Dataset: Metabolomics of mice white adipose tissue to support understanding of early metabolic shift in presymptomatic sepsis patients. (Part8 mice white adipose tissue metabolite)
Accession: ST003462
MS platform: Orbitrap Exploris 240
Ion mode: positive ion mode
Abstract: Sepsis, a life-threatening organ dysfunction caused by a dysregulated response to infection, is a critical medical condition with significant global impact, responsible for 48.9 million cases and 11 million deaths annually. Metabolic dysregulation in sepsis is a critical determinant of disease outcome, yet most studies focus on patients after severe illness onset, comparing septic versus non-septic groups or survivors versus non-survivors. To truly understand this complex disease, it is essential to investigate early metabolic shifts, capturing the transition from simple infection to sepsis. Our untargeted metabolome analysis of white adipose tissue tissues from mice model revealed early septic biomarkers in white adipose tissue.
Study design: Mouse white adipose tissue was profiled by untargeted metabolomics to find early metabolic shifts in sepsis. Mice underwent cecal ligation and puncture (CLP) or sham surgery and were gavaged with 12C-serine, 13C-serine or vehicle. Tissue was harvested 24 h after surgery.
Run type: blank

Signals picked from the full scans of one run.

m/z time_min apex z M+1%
240.094 4.04 4.7e4 - -
159.946 4.04 4.7e4 - -
717.466 4.04 4.3e4 - -
574.929 4.04 4.1e4 - -
140.152 4.07 3.4e5 - -
134.961 4.07 9.2e4 - -
139.146 4.08 4.9e4 - -
252.144 4.13 9.8e4 1 11
81.954 4.16 4.6e4 - -
336.803 4.16 4.4e4 - -
181.951 4.16 4.0e4 - -
162.956 4.18 2.6e5 - -
484.828 4.18 1.4e5 - -
462.825 4.18 1.3e5 1 20
163.940 4.19 1.1e5 - -
79.956 4.19 1.0e5 - -
322.879 4.19 8.5e4 - -
488.822 4.19 5.1e4 - -
94.065 4.19 5.1e4 - -
482.835 4.19 4.7e4 - -
363.790 4.20 7.7e4 - -
381.800 4.20 6.9e4 - -
96.982 4.20 5.8e4 - -
480.836 4.20 5.0e4 - -
463.808 4.20 3.9e4 - -
470.812 4.21 8.4e4 - -
467.801 4.22 8.5e4 - -
198.209 4.22 5.4e4 - -
400.800 4.22 4.9e4 - -
116.962 4.22 4.4e4 - -
84.044 4.24 1.7e5 - -
481.725 4.24 4.3e4 - -
103.050 4.25 9.1e4 - -
114.066 4.25 5.4e4 - -
178.123 4.25 4.4e4 - -
118.966 4.26 1.8e5 - -
254.139 4.26 1.3e5 1 14
314.314 4.26 3.8e4 - -
148.977 4.27 2.0e5 - -
225.126 4.30 9.6e4 - -
324.053 4.30 4.7e4 - -
102.972 4.30 3.9e4 - -
89.964 4.31 4.7e5 - -
73.969 4.31 2.6e5 - -
119.959 4.31 1.7e5 - -
119.090 4.31 6.9e4 - -
246.862 4.31 6.3e4 - -
266.873 4.31 3.6e4 - -
101.107 4.33 4.6e4 - -
198.053 4.34 1.2e5 - -
168.095 4.34 5.4e4 - -
149.081 4.35 9.3e4 - -
189.073 4.37 5.0e5 1 7
146.118 4.38 4.2e5 1 8
139.050 4.38 1.5e5 - -
75.044 4.38 1.0e5 - -
121.040 4.38 9.0e4 - -
119.070 4.38 7.3e4 - -
184.118 4.38 6.3e4 - -
93.055 4.38 4.7e4 - -
295.891 4.41 6.4e4 - -
166.086 4.41 5.5e4 - -
150.091 4.43 4.8e4 - -
89.964 4.44 4.5e5 - -
239.248 4.46 9.6e4 - -
74.060 4.50 2.8e5 - -
73.969 4.51 2.7e5 - -
88.968 4.51 7.0e4 - -
102.091 4.52 1.6e5 - -
126.055 4.52 4.4e4 - -
485.811 4.53 8.2e4 - -
513.678 4.54 4.8e4 - -
117.055 4.56 2.5e5 - -
135.065 4.56 4.7e4 - -
130.050 4.56 4.1e4 - -
89.964 4.58 3.6e5 - -
268.154 4.60 4.7e4 - -
192.972 4.60 4.4e4 - -
241.128 4.60 4.3e4 - -
114.091 4.62 3.0e5 - -
118.123 4.62 2.1e5 - -
154.123 4.62 1.8e5 - -
172.147 4.62 1.1e5 - -
431.819 4.62 9.8e4 - -
153.139 4.62 6.9e4 - -
318.792 4.62 6.5e4 - -
168.065 4.62 5.7e4 - -
113.107 4.62 4.5e4 - -
112.051 4.63 1.3e5 - -
159.013 4.65 1.0e5 - -
86.060 4.66 1.7e5 - -
208.154 4.66 7.9e4 - -
266.139 4.66 4.8e4 - -
196.181 4.67 4.5e5 - -
210.112 4.67 2.0e5 1 12
136.062 4.67 1.4e5 - -
104.071 4.67 4.9e4 - -
96.044 4.69 1.9e5 - -
124.097 4.70 4.1e4 - -
158.118 4.70 3.8e4 - -
252.123 4.73 1.9e5 1 14
123.055 4.73 1.6e5 - -
123.117 4.73 4.9e4 - -
186.162 4.73 4.5e4 - -
94.065 4.73 4.0e4 - -
250.144 4.75 1.8e5 1 16
112.076 4.75 3.7e4 - -
123.092 4.76 9.0e4 - -
172.170 4.76 8.0e4 - -
135.044 4.76 6.3e4 - -
216.086 4.77 3.7e4 - -
195.115 4.77 3.7e4 - -
173.029 4.77 3.7e4 - -
198.209 4.78 1.3e5 - -
230.175 4.78 1.2e5 - -
170.081 4.78 5.3e4 - -
121.040 4.80 5.6e4 - -
89.071 4.82 8.5e4 - -
236.128 4.83 3.5e5 1 13
218.175 4.83 6.4e4 - -
156.138 4.85 4.5e5 1 10
192.087 4.85 4.3e4 - -
212.206 4.89 1.9e5 2 24
217.068 4.89 8.8e4 - -
177.076 4.89 8.1e4 - -
172.133 4.90 5.0e4 - -
167.118 4.92 3.8e4 - -
238.144 4.94 3.0e5 - -
464.722 4.95 5.9e4 - -
81.070 4.95 5.9e4 - -
135.102 4.95 5.5e4 - -
181.107 4.95 4.6e4 - -
124.076 4.95 3.6e4 - -
422.804 4.96 4.0e4 - -
178.123 4.97 1.3e5 1 13
168.102 5.00 3.9e4 - -
246.206 5.01 1.9e5 - -
282.170 5.05 5.5e4 - -
274.201 5.06 9.3e4 - -
199.128 5.06 5.8e4 - -
130.159 5.11 6.4e4 - -
160.990 5.11 3.7e4 - -
89.060 5.12 3.2e5 - -
246.206 5.12 1.5e5 - -
149.961 5.12 9.3e4 - -
200.184 5.12 3.9e4 - -
187.144 5.15 2.2e5 - -
173.078 5.15 2.0e5 - -
168.123 5.15 1.9e5 - -
133.086 5.15 1.8e5 - -
144.102 5.15 4.4e4 - -
187.155 5.18 4.7e4 - -
236.128 5.20 2.8e5 1 15
485.359 5.20 2.8e5 - -
481.817 5.20 3.6e4 - -
99.044 5.21 3.2e5 - -
115.075 5.21 1.2e5 - -
71.049 5.21 5.3e4 - -
281.912 5.24 5.3e4 - -
83.049 5.26 5.7e4 - -
431.778 5.26 3.9e4 - -
165.031 5.27 2.9e5 1 6
264.159 5.27 5.5e4 - -
248.901 5.27 5.4e4 - -
282.114 5.29 8.0e4 - -
245.100 5.30 4.7e5 1 10
240.144 5.30 1.3e5 - -
152.057 5.30 1.2e5 - -
131.070 5.30 1.1e5 - -
261.073 5.30 4.5e4 - -
314.850 5.32 7.0e4 - -
72.081 5.32 5.6e4 - -
236.072 5.32 3.7e4 - -
184.060 5.32 3.7e4 - -
302.196 5.34 2.3e5 - -
122.096 5.34 9.8e4 - -
115.037 5.37 4.3e4 - -
186.076 5.37 3.9e4 - -
250.144 5.38 3.0e5 1 15
220.146 5.38 1.1e5 - -
278.889 5.38 5.6e4 - -
101.060 5.40 1.2e5 - -
132.138 5.40 5.3e4 - -
276.108 5.41 1.7e5 1 16
247.115 5.41 3.9e4 - -
517.778 5.42 5.5e4 - -
233.175 5.42 4.4e4 - -
269.248 5.42 4.1e4 - -
268.104 5.43 3.7e5 1 12
141.000 5.43 4.3e4 - -
239.175 5.46 8.0e4 - -
144.138 5.47 1.8e5 - -
100.112 5.47 1.0e5 - -
138.128 5.48 1.6e5 - -
252.109 5.49 3.6e5 - -
239.149 5.49 2.5e5 - -
256.175 5.49 1.9e5 - -
391.997 5.50 1.2e5 - -
315.064 5.52 1.3e5 - -
399.189 5.52 1.1e5 - -
146.081 5.52 8.2e4 - -
305.080 5.52 7.8e4 - -
230.183 5.52 5.9e4 - -
801.362 5.53 4.8e5 - -
679.851 5.53 4.7e5 2 53
558.342 5.53 4.4e5 - -
793.375 5.53 4.2e5 2 77
698.826 5.53 4.0e5 1 40
600.771 5.53 4.0e5 - -
973.483 5.53 3.6e5 1 60
109.092 5.53 3.6e5 - -
628.233 5.53 3.2e5 2 68
687.333 5.53 3.1e5 2 112
595.287 5.53 2.9e5 - -
600.271 5.53 2.8e5 - -
611.261 5.53 2.6e5 - -
129.128 5.53 2.4e5 - -
697.821 5.53 2.4e5 2 117
113.087 5.53 2.3e5 - -
674.239 5.53 2.2e5 1 30
400.177 5.53 2.2e5 - -
423.167 5.53 2.2e5 - -
480.265 5.53 2.1e5 - -
446.182 5.53 2.1e5 - -
291.064 5.53 1.9e5 - -
792.374 5.53 1.9e5 - -
898.913 5.53 1.8e5 - -
800.360 5.53 1.8e5 2 114
447.189 5.53 1.8e5 - -
110.098 5.53 1.8e5 - -
803.864 5.53 1.5e5 2 151
584.798 5.53 1.4e5 - -
156.126 5.53 1.4e5 - -
258.089 5.53 1.3e5 - -
442.188 5.53 1.3e5 - -
385.213 5.53 1.3e5 - -
170.160 5.53 1.2e5 - -
108.086 5.53 1.2e5 - -
112.081 5.53 1.1e5 - -
437.162 5.53 8.9e4 - -
627.233 5.53 8.7e4 - -
272.066 5.53 8.7e4 - -
273.064 5.53 8.5e4 - -
573.807 5.53 8.3e4 - -
212.092 5.53 8.0e4 - -
114.066 5.53 7.3e4 - -
514.710 5.53 6.1e4 - -
103.979 5.53 5.3e4 - -
170.118 5.53 5.1e4 - -
131.950 5.53 4.7e4 - -
195.112 5.54 2.4e5 - -
172.124 5.54 2.3e5 - -
136.081 5.54 2.1e5 - -
627.733 5.54 1.5e5 - -
273.055 5.54 1.4e5 - -
225.196 5.54 1.4e5 - -
155.097 5.54 1.3e5 - -
868.341 5.54 1.1e5 - -
264.032 5.54 4.8e4 - -
124.039 5.54 4.6e4 - -
432.204 5.54 4.5e4 - -
122.009 5.54 3.9e4 - -
296.043 5.55 1.1e5 - -
265.080 5.56 1.2e5 - -
441.973 5.56 4.3e4 - -
169.134 5.56 4.2e4 - -
209.102 5.57 3.5e5 - -
100.076 5.57 2.0e5 - -
163.096 5.57 9.8e4 - -
231.084 5.57 9.7e4 - -
127.050 5.57 6.7e4 - -
191.091 5.57 6.6e4 - -
268.104 5.57 4.1e4 - -
166.086 5.57 3.6e4 - -
208.133 5.58 3.1e5 1 13
184.170 5.58 1.3e5 - -
247.115 5.58 7.1e4 - -
256.850 5.60 1.0e5 - -
300.217 5.62 3.7e5 - -
221.170 5.62 2.6e5 - -
136.112 5.62 7.4e4 - -
241.155 5.62 6.1e4 - -
222.149 5.63 2.5e5 1 12
467.801 5.63 4.9e4 - -
271.201 5.63 4.4e4 - -
238.144 5.63 4.4e4 - -
264.159 5.64 1.3e5 - -
467.348 5.64 1.0e5 - -
234.178 5.64 9.8e4 - -
282.883 5.64 7.4e4 - -
318.792 5.64 4.6e4 - -
236.128 5.64 4.5e4 - -
128.143 5.65 5.8e4 - -
180.102 5.67 8.4e4 - -
281.899 5.67 4.6e4 - -
145.086 5.67 3.8e4 - -
177.112 5.69 3.9e5 - -
217.105 5.69 3.9e5 1 10
212.149 5.69 9.7e4 - -
127.075 5.69 8.4e4 - -
233.079 5.69 4.9e4 - -
241.215 5.70 3.5e5 - -
464.723 5.70 4.9e4 - -
318.191 5.72 1.0e5 - -
179.091 5.75 6.8e4 - -
250.144 5.76 8.3e4 - -
768.538 5.76 6.1e4 - -
73.028 5.76 4.9e4 - -
149.081 5.76 4.3e4 - -
300.202 5.77 3.2e5 - -
283.175 5.77 1.9e5 - -
264.188 5.77 1.5e5 - -
346.222 5.77 1.2e5 - -
431.819 5.77 4.8e4 - -
664.786 5.78 2.7e5 2 72
119.090 5.78 6.0e4 - -
484.828 5.78 5.6e4 - -
485.811 5.78 5.3e4 - -
220.133 5.78 4.6e4 - -
269.159 5.81 4.9e5 1 11
265.196 5.81 9.5e4 - -
286.186 5.81 5.8e4 - -
291.141 5.81 4.1e4 - -
234.178 5.83 2.7e5 - -
193.138 5.83 2.4e5 - -
467.348 5.83 1.8e5 - -
202.107 5.83 4.6e4 - -
91.039 5.83 3.9e4 - -
206.139 5.84 2.0e5 1 10
196.170 5.84 1.6e5 1 12
165.112 5.84 8.8e4 - -
79.956 5.84 4.7e4 - -
181.987 5.84 4.4e4 - -
363.790 5.85 5.4e4 - -
181.072 5.85 4.3e4 - -
285.217 5.87 6.9e4 - -
265.889 5.87 4.1e4 - -
115.039 5.88 7.4e4 - -
252.109 5.89 1.6e5 1 14
362.759 5.90 8.4e4 - -
295.891 5.90 4.7e4 - -
312.180 5.90 4.6e4 - -
481.817 5.90 3.6e4 - -
269.160 5.91 4.0e5 1 11
281.912 5.91 6.2e4 - -
291.141 5.91 4.4e4 - -
381.800 5.91 3.8e4 - -
152.128 5.91 3.7e4 - -
270.155 5.92 2.1e5 - -
292.201 5.92 1.4e5 - -
300.199 5.92 1.3e5 - -
583.395 5.92 7.7e4 - -
207.123 5.92 6.9e4 - -
235.118 5.92 6.1e4 - -
255.207 5.92 4.6e4 - -
275.110 5.92 4.3e4 - -
258.170 5.93 2.7e5 - -
85.065 5.93 1.9e5 - -
293.191 5.93 1.6e5 - -
71.049 5.93 8.0e4 - -
152.071 5.93 6.7e4 - -
376.269 5.93 6.1e4 - -
103.039 5.93 5.2e4 - -
159.102 5.95 3.5e5 - -
264.188 5.95 2.8e5 - -
211.094 5.95 3.9e4 - -
526.361 5.96 3.9e5 2 62
95.060 5.96 9.7e4 - -
142.086 5.96 6.2e4 - -
171.169 5.96 3.7e4 - -
344.228 5.97 3.7e5 - -
149.972 5.97 3.8e4 - -
165.112 5.98 2.1e5 - -
103.075 5.98 9.3e4 - -
199.108 5.98 6.9e4 - -
198.185 5.98 6.0e4 - -
183.149 5.99 1.6e5 - -
261.131 6.01 3.3e5 - -
177.112 6.01 2.6e5 - -
362.759 6.02 2.0e5 2 38
186.112 6.02 8.5e4 - -
195.113 6.02 6.0e4 - -
351.243 6.03 4.5e5 3 70
375.767 6.03 1.9e5 2 47
263.684 6.03 7.5e4 - -
263.935 6.03 4.0e4 - -
157.086 6.04 1.2e5 - -
142.159 6.04 1.1e5 - -
269.197 6.04 5.7e4 - -
174.112 6.04 3.7e4 - -
313.186 6.05 3.9e5 1 16
208.133 6.05 1.6e5 - -
216.086 6.05 4.2e4 - -
292.201 6.06 2.3e5 2 36
330.212 6.06 1.7e5 - -
347.145 6.06 1.3e5 - -
583.396 6.06 5.8e4 - -
168.138 6.08 6.4e4 - -
157.083 6.09 2.5e5 - -
434.780 6.09 8.7e4 - -
